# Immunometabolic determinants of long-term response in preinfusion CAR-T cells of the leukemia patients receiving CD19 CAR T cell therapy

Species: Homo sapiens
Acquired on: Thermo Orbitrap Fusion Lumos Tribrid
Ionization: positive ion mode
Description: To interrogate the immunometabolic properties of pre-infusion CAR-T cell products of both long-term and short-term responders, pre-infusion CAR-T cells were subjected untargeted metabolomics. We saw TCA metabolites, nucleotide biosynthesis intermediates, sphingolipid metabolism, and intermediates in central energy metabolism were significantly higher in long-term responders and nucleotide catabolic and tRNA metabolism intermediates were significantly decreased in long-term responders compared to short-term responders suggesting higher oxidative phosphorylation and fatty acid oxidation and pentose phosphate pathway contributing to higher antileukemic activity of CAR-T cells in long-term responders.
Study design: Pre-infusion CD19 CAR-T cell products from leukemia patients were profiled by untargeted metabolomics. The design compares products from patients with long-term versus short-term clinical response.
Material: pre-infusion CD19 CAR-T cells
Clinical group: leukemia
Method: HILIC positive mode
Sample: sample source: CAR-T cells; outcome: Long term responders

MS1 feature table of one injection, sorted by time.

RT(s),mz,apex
132,137.0709,1.6e5
132,231.1354,1.5e5
132,82.0651,1.2e5
132,525.3745,1.0e5
132,181.1085,1.0e5
132,392.2282,1.0e5
132,329.0052,9.8e4
132,73.0760,9.4e4
132,115.0865,9.0e5
132,135.1168,9.7e4
132,239.1643,9.0e4
133,114.0913,9.6e5
133,332.3313,1.8e5
133,151.9752,1.2e5
133,155.9742,1.0e5
133,294.1004,9.6e4
134,237.1487,9.6e4
134,272.0949,8.9e4
134,184.1697,9.5e4
135,664.4572,9.5e4
135,209.1536,1.4e5
135,438.9895,1.1e5
135,236.1647,1.1e5
135,260.1494,9.9e4
135,207.1379,9.8e4
136,212.1645,3.0e5
136,304.3000,1.9e5
136,302.1963,9.6e4
137,126.1025,3.6e5
137,138.1025,2.6e5
137,380.2643,1.3e5
137,186.1125,1.2e5
137,228.1236,1.0e5
137,206.1036,9.3e4
137,308.1162,9.2e4
137,126.0913,9.0e4
137,288.1808,8.8e4
137,113.1073,8.8e5
137,163.0978,7.6e5
137,80.0494,6.0e5
137,136.0869,5.3e5
137,134.0712,2.2e5
137,167.0927,2.2e5
137,148.0870,2.1e5
137,177.1134,2.1e5
137,121.0760,1.7e5
137,162.1026,1.5e5
137,213.1126,1.3e5
137,225.1123,1.1e5
137,227.1279,1.1e5
137,272.1494,1.1e5
137,330.3367,9.1e4
138,75.0997,8.0e5
138,137.0457,1.0e5
139,138.0913,8.9e5
139,74.0983,3.1e5
139,153.0910,1.9e5
139,181.0860,9.4e4
139,123.0804,7.6e5
139,196.1332,2.5e5
139,250.9879,1.8e5
139,354.3367,1.7e5
139,308.1859,1.6e5
139,238.1439,1.3e5
139,394.1535,1.3e5
139,202.0887,1.2e5
139,214.9835,1.1e5
139,320.2069,1.1e5
139,241.1436,9.7e4
139,213.1484,9.5e4
140,114.0912,9.8e5
140,198.1489,4.6e5
140,222.1489,3.0e5
140,373.9629,1.1e5
140,142.0863,1.0e5
141,355.9525,9.7e4
142,415.1532,1.3e5
142,149.0960,1.3e5
142,230.2479,1.1e5
142,368.3521,9.2e4
143,290.1600,1.8e5
143,330.3367,1.1e5
143,115.0865,9.5e5
143,220.1332,1.2e5
143,684.2028,1.0e5
144,114.0912,8.4e5
144,138.0912,7.6e5
144,256.2999,3.5e5
144,207.1590,9.1e4
144,612.1824,1.3e5
144,424.3636,9.6e4
144,180.9817,9.2e4
145,115.0865,1.0e6
146,114.0912,8.0e5
146,113.1072,8.0e5
146,251.1853,1.3e5
147,211.9971,1.1e5
148,122.0713,9.0e5
148,112.0869,4.9e5
148,101.0345,3.7e5
148,190.1087,2.9e5
148,137.0821,2.7e5
148,170.0811,2.5e5
148,231.1354,1.8e5
148,329.0050,9.9e4
148,161.0921,9.9e4
148,142.0611,9.9e4
148,136.0869,4.5e5
148,151.0976,4.3e5
148,149.0822,4.2e5
148,138.1025,3.8e5
148,126.1025,3.4e5
148,470.2589,3.3e5
148,192.1244,2.3e5
148,76.0392,2.2e5
148,243.1344,2.1e5
148,229.1196,1.9e5
148,204.1242,1.9e5
148,177.1135,1.8e5
148,216.1238,1.6e5
148,150.1026,1.5e5
148,217.1197,1.4e5
148,339.1844,1.4e5
148,193.0064,1.2e5
148,215.1037,1.2e5
148,256.1302,1.1e5
148,374.2506,1.1e5
148,203.1037,1.0e5
148,206.1400,9.9e4
148,184.1081,9.8e4
148,223.1189,8.9e4
149,96.0556,1.7e5
149,140.0818,9.0e5
149,88.0756,7.0e5
150,161.0821,4.9e5
150,179.0928,3.7e5
150,175.0977,2.5e5
150,148.0870,2.2e5
150,134.0712,2.1e5
150,96.0681,1.9e5
150,154.0975,1.9e5
150,165.0770,1.9e5
150,189.1135,1.7e5
150,183.0878,1.7e5
150,200.0928,1.6e5
150,152.0819,1.5e5
150,135.0802,1.1e5
150,135.0664,1.0e5
150,162.1025,9.3e4
150,114.0913,8.4e5
150,178.2854,1.6e5
151,123.0803,7.1e5
151,522.3551,9.7e4
151,225.1122,9.3e4
151,156.1019,9.1e4
151,288.2897,1.6e5
151,182.0925,1.2e5
151,169.1699,1.0e5
151,214.1084,9.5e4
152,228.2687,2.3e5
152,438.3790,9.6e4
152,138.0913,8.0e5
152,274.2741,4.6e5
152,178.1227,2.4e5
152,242.1752,1.3e5
152,82.0651,1.0e5
152,423.2710,9.1e4
152,184.1697,9.0e4
152,254.1751,9.0e4
153,97.0647,3.6e5
153,663.4532,2.7e5
153,172.1080,2.0e5
153,525.3741,1.2e5
153,105.0698,1.1e5
153,272.0950,9.8e4
153,338.1458,9.2e4
153,121.0842,9.1e4
153,177.1274,8.8e4
153,114.0913,8.5e5
153,263.0945,9.1e4
155,211.9972,1.1e5
155,74.0985,1.8e5
155,344.2276,1.3e5
155,196.1261,1.1e5
155,125.0818,1.0e5
156,132.1018,5.6e5
156,180.1383,1.2e5
156,114.0742,1.1e5
156,167.0815,9.2e4
157,123.0801,6.6e5
157,179.0928,2.0e5
157,96.0681,1.4e5
157,84.0556,1.3e5
157,165.0770,1.2e5
157,173.0921,9.6e4
157,140.0817,7.5e5
157,275.0946,1.6e5
157,158.0924,1.3e5
157,184.1082,1.1e5
157,182.0925,1.0e5
157,186.2315,9.9e4
157,135.1167,9.4e4
157,329.0052,8.9e4
158,230.1752,2.2e5
158,338.1459,8.8e4
158,177.1134,1.3e5
158,148.0869,1.1e5
158,188.0928,1.0e5
161,202.2275,1.2e5
162,123.0803,7.2e5
162,251.1853,1.3e5
162,456.2434,1.3e5
162,675.5429,1.2e5
162,139.1117,1.2e5
162,71.0603,1.0e5
162,353.3244,9.9e4
162,664.4567,9.7e4
162,365.1452,9.2e4
162,141.0785,1.8e5
162,396.3470,1.8e5
162,139.0752,1.5e5
162,202.2053,1.5e5
162,294.2064,1.2e5
162,119.0685,1.1e5
162,260.1493,1.1e5
162,497.3430,1.0e5
162,186.1490,1.0e5
162,141.1022,9.9e4
162,278.1751,9.4e4
162,137.0457,9.0e4
163,110.0712,8.1e5
163,136.0869,4.1e5
163,96.0681,2.1e5
163,148.0870,2.0e5
163,204.1241,1.6e5
163,134.0712,1.5e5
163,177.1133,1.4e5
163,175.0978,1.4e5
163,165.0770,1.3e5
163,120.0556,1.1e5
163,215.2563,1.0e5
164,114.0912,8.8e5
164,149.0822,2.8e5
164,190.1087,2.4e5
164,176.0930,1.5e5
164,231.1355,1.2e5
164,229.1196,1.2e5
164,340.2845,1.1e5
164,184.1083,9.8e4
164,202.2077,9.6e4
164,127.0753,8.9e4
165,195.1017,1.2e5
165,184.1333,1.0e5
165,360.2359,9.0e4
166,113.1072,7.2e5
166,257.1273,1.8e5
166,202.2267,1.2e5
166,114.0913,8.1e5
167,123.0803,7.0e5
167,137.0790,1.9e5
167,186.2117,1.3e5
167,151.1230,1.0e5
167,88.0756,9.9e5
167,154.1226,1.9e5
167,178.2837,1.9e5
167,269.1383,1.1e5
167,400.3421,1.1e5
167,181.0860,9.5e4
167,204.2230,9.4e4
167,158.0963,9.3e4
167,198.1125,9.1e4
167,164.0567,8.9e4
168,140.1069,1.3e5
168,74.0983,1.6e5
168,84.0637,1.2e5
169,102.0549,8.9e4
169,137.1072,2.2e5
169,96.0555,1.8e5
169,121.0635,1.2e5
169,184.1082,1.0e5
169,153.1386,9.9e4
169,125.0837,9.9e4
169,142.0611,9.2e4
170,98.0600,1.9e5
170,186.2310,1.2e5
170,182.0925,1.0e5
170,172.0968,9.7e4
170,392.2283,9.2e4
170,202.0887,9.2e4
170,123.0802,6.3e5
171,167.0927,1.6e5
172,154.0975,1.4e5
172,153.1135,1.9e5
172,217.1196,1.3e5
172,231.1355,1.1e5
172,377.2285,9.3e4
173,123.0801,6.2e5
174,140.0818,9.4e5
174,163.0978,9.4e5
174,122.0713,7.6e5
174,76.0392,3.3e5
174,101.0345,3.1e5
174,138.1025,3.1e5
174,179.0928,3.1e5
174,161.0821,2.8e5
174,119.0815,1.9e5
174,84.0556,1.9e5
174,128.1181,1.1e5
174,152.0819,1.1e5
174,142.0975,1.1e5
175,116.0705,2.1e5
175,113.1072,8.0e5
175,344.2120,6.5e5
176,114.0912,7.7e5
176,123.0803,6.9e5
176,186.2118,1.1e5
176,335.2946,9.0e4
176,125.0960,8.9e4
178,577.5186,9.7e4
178,211.9973,9.3e4
179,122.0713,7.1e5
179,80.0494,4.8e5
179,112.0869,4.5e5
179,149.0822,3.3e5
179,126.1025,3.2e5
179,138.1025,2.5e5
179,167.0927,1.7e5
179,134.0712,1.5e5
179,150.1026,1.5e5
179,229.1195,1.5e5
179,135.0664,1.1e5
179,239.1279,1.0e5
181,202.2053,1.2e5
182,123.0916,2.1e5
182,373.9629,1.2e5
182,100.0631,1.1e5
182,114.0742,8.9e4
183,178.2838,5.4e5
184,140.0818,7.4e5
184,163.0977,5.8e5
184,126.1025,3.5e5
184,119.0815,2.1e5
184,86.0838,2.0e5
184,153.1135,2.0e5
184,165.0771,1.4e5
184,128.1181,1.3e5
184,74.0985,1.3e5
184,182.0925,9.9e4
184,100.0392,9.4e4
184,110.0712,8.8e5
184,145.0972,3.2e5
184,136.0868,2.5e5
184,101.0345,2.5e5
184,158.0924,1.5e5
184,192.1244,1.3e5
184,148.0869,1.1e5
184,217.1195,1.1e5
184,188.0929,1.0e5
186,179.0928,1.8e5
186,96.0681,1.7e5
186,79.0416,9.4e4
187,139.1229,5.5e5
188,175.0978,1.3e5
188,231.1355,1.2e5
188,340.2845,9.4e4
188,167.0815,9.0e4
189,123.0803,6.7e5
190,88.0756,8.6e5
191,355.9523,9.2e4
191,184.1082,1.1e5
191,304.1756,9.3e4
192,139.1117,1.1e5
193,114.0912,6.6e5
193,192.1747,9.9e4
193,422.1954,9.3e4
194,140.0818,7.3e5
194,122.0713,5.3e5
194,112.0868,4.0e5
194,136.0868,3.2e5
194,151.0972,3.2e5
194,330.1965,1.2e5
195,88.0756,9.0e5
195,123.0803,6.5e5
196,734.5663,9.0e4
196,97.0759,9.2e5
196,746.5684,1.1e5
196,211.0112,1.1e5
196,352.1420,9.2e4
197,482.4050,1.0e5
197,283.1751,9.4e4
197,122.1007,8.8e4
197,114.0912,6.6e5
197,97.0647,2.9e5
198,230.2479,1.1e5
198,133.1011,9.6e4
198,110.0712,5.5e5
198,122.0713,3.9e5
198,112.0868,3.1e5
198,165.1132,1.4e5
198,438.3791,1.0e5
